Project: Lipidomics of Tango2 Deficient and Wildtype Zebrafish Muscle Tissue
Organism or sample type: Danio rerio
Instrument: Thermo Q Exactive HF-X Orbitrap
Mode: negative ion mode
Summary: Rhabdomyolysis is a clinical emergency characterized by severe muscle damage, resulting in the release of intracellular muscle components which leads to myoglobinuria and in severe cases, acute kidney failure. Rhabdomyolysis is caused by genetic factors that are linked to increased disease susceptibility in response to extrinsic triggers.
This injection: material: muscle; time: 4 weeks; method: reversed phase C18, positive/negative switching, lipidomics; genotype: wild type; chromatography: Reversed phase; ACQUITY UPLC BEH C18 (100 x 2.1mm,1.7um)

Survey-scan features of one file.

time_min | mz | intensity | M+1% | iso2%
12.38 | 627.5614 | 5.5e5 | - | -
12.38 | 591.5858 | 5.3e5 | - | -
12.38 | 204.9403 | 3.8e5 | - | -
12.38 | 813.0729 | 2.6e5 | - | -
12.38 | 397.2266 | 2.6e5 | - | -
12.38 | 812.5475 | 2.5e5 | - | -
12.38 | 206.9727 | 2.3e5 | - | -
12.38 | 452.9983 | 1.7e5 | - | -
12.41 | 678.6060 | 8.4e5 | 42 | -
12.41 | 824.6217 | 7.1e5 | 54 | -
12.41 | 854.6320 | 5.5e5 | - | -
12.41 | 730.6188 | 4.4e5 | 70 | -
12.41 | 866.6698 | 3.7e5 | - | -
12.41 | 805.7683 | 3.7e5 | 62 | -
12.41 | 423.0075 | 1.7e5 | - | -
12.41 | 403.0011 | 1.7e5 | - | -
12.43 | 787.7583 | 1.4e6 | 56 | -
12.43 | 704.5973 | 7.6e5 | - | -
12.43 | 789.7716 | 7.2e5 | 62 | -
12.43 | 632.6009 | 6.8e5 | - | -
12.43 | 694.6385 | 6.6e5 | 50 | -
12.43 | 874.7003 | 6.1e5 | - | -
12.43 | 819.7845 | 4.3e5 | - | -
12.43 | 831.7846 | 2.5e5 | - | -
12.43 | 706.5963 | 2.4e5 | - | -
12.43 | 255.0057 | 1.3e5 | - | -
12.45 | 1011.8759 | 1.6e6 | 86 | 20
12.45 | 835.6491 | 1.4e6 | 71 | 52
12.45 | 913.6673 | 8.8e5 | 56 | -
12.45 | 1028.8686 | 6.4e5 | 52 | -
12.45 | 859.6746 | 5.0e5 | - | -
12.45 | 301.6747 | 4.7e5 | - | -
12.45 | 959.6560 | 4.2e5 | - | -
12.45 | 216.9889 | 3.2e5 | - | -
12.45 | 796.0854 | 3.0e5 | - | -
12.45 | 365.0028 | 2.5e5 | - | -
12.47 | 1001.8451 | 4.0e5 | 100 | -
12.47 | 701.5142 | 3.8e5 | - | -
12.47 | 1032.6145 | 3.3e5 | - | -
12.47 | 669.5810 | 3.1e5 | - | -
12.47 | 846.0826 | 3.0e5 | - | -
12.50 | 786.6047 | 1.3e6 | 40 | -
12.50 | 714.6211 | 1.0e6 | - | -
12.50 | 642.5613 | 8.8e5 | 48 | -
12.50 | 731.4507 | 7.0e5 | - | -
12.50 | 784.6686 | 5.3e5 | - | -
12.50 | 741.6407 | 3.0e5 | - | -
12.50 | 805.5821 | 2.9e5 | - | -
12.50 | 749.5156 | 2.7e5 | - | -
12.50 | 283.0001 | 2.3e5 | - | -
12.50 | 242.9868 | 2.1e5 | - | -
12.50 | 301.6667 | 2.1e5 | - | -
12.52 | 724.6492 | 1.5e6 | 64 | -
12.52 | 636.5967 | 5.5e5 | - | -
12.52 | 1066.7517 | 5.4e5 | 73 | -
12.52 | 223.8392 | 1.8e5 | - | -
12.54 | 782.6108 | 1.4e6 | 51 | 16
12.54 | 891.7222 | 1.3e6 | 58 | -
12.54 | 784.3882 | 5.6e5 | 49 | -
12.54 | 829.6987 | 4.9e5 | - | -
12.54 | 856.5165 | 3.4e5 | - | -
12.57 | 832.6479 | 1.3e6 | 65 | -
12.57 | 831.7010 | 1.2e6 | 53 | -
12.57 | 815.6851 | 8.0e5 | - | -
12.57 | 884.7248 | 8.0e5 | - | -
12.57 | 904.6597 | 7.9e5 | - | -
12.57 | 931.6804 | 7.5e5 | - | -
12.57 | 782.3925 | 5.4e5 | - | -
12.57 | 756.3740 | 5.2e5 | - | -
12.57 | 758.3723 | 4.8e5 | - | -
12.57 | 730.5793 | 4.8e5 | 59 | -
12.57 | 801.7716 | 3.2e5 | - | -
12.57 | 301.6910 | 3.0e5 | - | -
12.57 | 261.7753 | 2.3e5 | - | -
12.57 | 680.0286 | 2.0e5 | - | -
12.57 | 206.9425 | 1.7e5 | - | -
12.57 | 291.0064 | 1.6e5 | - | -
12.59 | 715.6230 | 7.4e5 | 60 | -
12.59 | 777.4918 | 5.2e5 | - | -
12.59 | 948.6832 | 3.1e5 | - | -
12.59 | 425.0227 | 2.0e5 | - | -
12.59 | 487.0207 | 1.8e5 | - | -
12.59 | 300.9913 | 1.6e5 | - | -
12.59 | 515.0149 | 1.3e5 | - | -
12.61 | 940.7043 | 1.3e6 | 54 | -
12.61 | 905.6646 | 7.5e5 | 61 | -
12.61 | 878.6416 | 6.1e5 | - | -
12.61 | 758.6070 | 5.4e5 | - | -
12.61 | 956.6625 | 4.6e5 | - | -
12.61 | 779.4919 | 3.9e5 | - | -
12.61 | 861.0558 | 3.1e5 | - | -
12.61 | 367.0349 | 2.5e5 | - | -
12.61 | 278.9869 | 2.3e5 | - | -
12.61 | 297.0159 | 2.1e5 | - | -
12.61 | 323.0128 | 1.9e5 | - | -
12.61 | 401.0221 | 1.8e5 | - | -
12.61 | 413.0228 | 1.8e5 | - | -
12.61 | 355.0200 | 1.6e5 | - | -
12.63 | 907.6263 | 8.3e5 | - | -
12.63 | 879.6448 | 6.2e5 | - | -
12.63 | 911.6177 | 4.9e5 | - | -
12.63 | 845.7999 | 4.2e5 | 68 | -
12.63 | 1018.6916 | 2.7e5 | - | -
12.63 | 226.9713 | 2.0e5 | - | -
12.63 | 240.9897 | 1.9e5 | - | -
12.63 | 246.9998 | 1.7e5 | - | -
12.66 | 852.6985 | 1.5e6 | 65 | -
12.66 | 881.6874 | 4.5e5 | - | -
12.66 | 379.0006 | 2.8e5 | - | -
12.66 | 537.7941 | 2.3e5 | - | -
12.66 | 226.9936 | 1.7e5 | - | -
12.66 | 232.9842 | 1.6e5 | - | -
12.66 | 280.9849 | 1.4e5 | - | -
12.68 | 932.6879 | 7.9e5 | 62 | -
12.68 | 654.6054 | 5.8e5 | - | -
12.68 | 511.0379 | 2.6e5 | - | -
12.68 | 873.8319 | 2.1e5 | - | -
12.70 | 682.6370 | 1.5e6 | 46 | -
12.70 | 761.7410 | 1.2e6 | 58 | -
12.70 | 731.7296 | 1.1e6 | 61 | -
12.70 | 708.6526 | 9.6e5 | 57 | -
12.70 | 842.7131 | 9.4e5 | 65 | -
12.70 | 878.6864 | 6.3e5 | - | -
12.70 | 863.5578 | 5.5e5 | - | -
12.70 | 744.6292 | 5.1e5 | - | -
12.70 | 650.6117 | 4.9e5 | 52 | -
12.70 | 390.3749 | 4.8e5 | - | -
12.70 | 806.5992 | 4.8e5 | - | -
12.70 | 718.6147 | 4.6e5 | - | -
12.70 | 365.0034 | 3.5e5 | - | -
12.70 | 249.9783 | 2.5e5 | - | -
12.70 | 343.0190 | 2.4e5 | - | -
12.70 | 878.0813 | 2.2e5 | - | -
12.72 | 864.6552 | 1.4e6 | 47 | -
12.72 | 849.6656 | 1.2e6 | - | -
12.72 | 927.6829 | 9.7e5 | 47 | -
12.72 | 709.6123 | 9.7e5 | - | -
12.72 | 788.5483 | 9.6e5 | - | -
12.72 | 851.6645 | 6.1e5 | 45 | -
12.72 | 875.5966 | 6.0e5 | - | -
12.72 | 911.7088 | 4.6e5 | - | -
12.72 | 863.6145 | 4.6e5 | - | -
12.72 | 1046.6292 | 4.2e5 | - | -
12.72 | 521.5312 | 3.6e5 | - | -
12.72 | 759.7615 | 2.8e5 | - | -
12.72 | 778.5619 | 2.3e5 | - | -
12.72 | 787.5439 | 2.0e5 | - | -
12.75 | 218.8949 | 9.6e5 | - | -
12.75 | 549.5629 | 6.9e5 | - | -
12.75 | 817.8036 | 6.7e5 | 63 | -
12.75 | 862.5594 | 3.5e5 | - | -
12.75 | 242.9869 | 1.9e5 | - | -
12.75 | 397.0098 | 1.8e5 | - | -
12.75 | 374.9885 | 1.5e5 | - | -
12.77 | 836.7030 | 8.4e5 | 72 | -
12.77 | 882.7059 | 6.2e5 | - | -
12.77 | 780.5858 | 3.0e5 | - | -
12.77 | 805.5826 | 3.0e5 | - | -
12.77 | 966.7202 | 2.3e5 | - | -
12.77 | 389.0054 | 1.9e5 | - | -
12.79 | 839.7045 | 5.3e5 | - | -
12.79 | 693.6608 | 4.3e5 | - | -
12.79 | 435.0074 | 2.2e5 | - | -
12.79 | 747.4988 | 2.0e5 | - | -
12.79 | 317.0025 | 1.8e5 | - | -
12.79 | 254.9864 | 1.7e5 | - | -
12.81 | 928.7027 | 7.0e5 | 56 | -
12.81 | 899.7282 | 6.0e5 | - | -
12.81 | 728.6373 | 3.5e5 | - | -
12.81 | 499.0204 | 2.4e5 | - | -
12.81 | 341.1092 | 1.8e5 | - | -
12.83 | 218.8876 | 2.1e5 | - | -
12.83 | 1466.9740 | 1.9e5 | - | -
12.83 | 214.9932 | 1.5e5 | - | -
12.83 | 282.9818 | 1.2e5 | - | -
12.86 | 535.5470 | 1.0e6 | 40 | -
12.86 | 793.6591 | 7.0e5 | 40 | -
12.86 | 1566.9707 | 3.5e5 | - | -
12.86 | 218.9028 | 3.3e5 | - | -
12.86 | 1075.0787 | 3.1e5 | - | -
12.86 | 813.0725 | 2.8e5 | - | -
12.86 | 748.7280 | 2.4e5 | - | -
12.86 | 452.9980 | 1.9e5 | - | -
12.86 | 358.9943 | 1.8e5 | - | -
12.88 | 702.6192 | 1.4e6 | 55 | 43
12.88 | 874.7117 | 1.2e6 | - | -
12.88 | 886.7038 | 1.2e6 | 44 | -
12.88 | 706.6381 | 1.1e6 | 43 | -
12.88 | 814.6918 | 1.0e6 | 34 | -
12.88 | 660.6321 | 9.8e5 | 57 | -
12.88 | 833.7996 | 8.4e5 | 43 | -
12.88 | 815.7906 | 7.8e5 | 53 | -
12.88 | 863.5052 | 7.5e5 | - | -
12.88 | 908.6984 | 7.1e5 | 75 | 47
12.88 | 842.6652 | 6.8e5 | 53 | -
12.88 | 816.6500 | 5.6e5 | - | -
12.88 | 729.6420 | 3.9e5 | - | -
12.88 | 879.6736 | 3.2e5 | - | -
12.88 | 696.6091 | 3.1e5 | - | -
12.88 | 775.7576 | 2.5e5 | - | -
